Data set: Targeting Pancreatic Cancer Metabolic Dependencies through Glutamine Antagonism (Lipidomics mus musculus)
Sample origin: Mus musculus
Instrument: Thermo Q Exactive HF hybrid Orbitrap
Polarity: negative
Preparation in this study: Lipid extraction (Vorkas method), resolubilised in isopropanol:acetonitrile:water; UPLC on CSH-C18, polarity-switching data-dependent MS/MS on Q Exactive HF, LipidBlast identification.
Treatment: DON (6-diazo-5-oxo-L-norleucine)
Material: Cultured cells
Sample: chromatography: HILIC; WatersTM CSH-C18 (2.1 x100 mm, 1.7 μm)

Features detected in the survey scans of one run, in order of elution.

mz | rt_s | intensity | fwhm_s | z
780.9360 | 80 | 1.9e4 | 5 | -
976.8899 | 80 | 1.9e4 | 5 | -
856.8892 | 80 | 1.7e4 | 4 | -
862.9390 | 80 | 1.6e4 | 5 | -
706.8992 | 80 | 1.5e4 | 9 | -
788.9017 | 80 | 1.5e4 | 9 | -
728.9224 | 81 | 6.3e4 | 5 | -
646.9191 | 81 | 6.2e4 | 5 | -
496.9281 | 81 | 5.6e4 | 7 | -
676.9087 | 81 | 5.5e4 | 7 | -
428.9404 | 81 | 4.9e4 | 10 | -
630.9450 | 81 | 4.5e4 | 7 | -
826.8995 | 81 | 4.5e4 | 7 | -
878.9127 | 81 | 4.1e4 | 9 | -
712.9482 | 81 | 3.9e4 | 9 | -
526.9176 | 81 | 3.8e4 | 9 | -
796.9098 | 81 | 3.8e4 | 5 | -
594.9056 | 81 | 3.7e4 | 5 | -
794.9514 | 81 | 3.6e4 | 7 | -
744.8965 | 81 | 3.4e4 | 5 | -
548.9418 | 81 | 3.4e4 | 9 | -
662.8931 | 81 | 3.2e4 | 4 | -
564.9157 | 81 | 3.1e4 | 4 | -
398.9508 | 81 | 3.0e4 | 9 | -
714.9068 | 81 | 2.9e4 | 4 | -
894.8867 | 81 | 2.4e4 | 5 | -
812.8842 | 81 | 2.3e4 | 5 | -
512.9020 | 81 | 2.1e4 | 4 | -
632.9034 | 81 | 1.8e4 | 4 | -
774.8867 | 81 | 1.6e4 | 9 | -
466.9383 | 81 | 1.6e4 | 5 | -
616.9295 | 81 | 1.4e4 | 5 | -
414.9251 | 81 | 1.2e4 | 9 | -
580.8898 | 81 | 1.2e4 | 4 | -
624.8950 | 81 | 8.9e3 | 5 | -
444.9145 | 81 | 8.6e3 | 5 | -
542.8915 | 81 | 6.3e3 | 4 | -
376.9270 | 81 | 6.0e3 | 6 | -
484.9411 | 82 | 9.9e3 | 5 | -
554.9697 | 82 | 9.2e3 | 10 | -
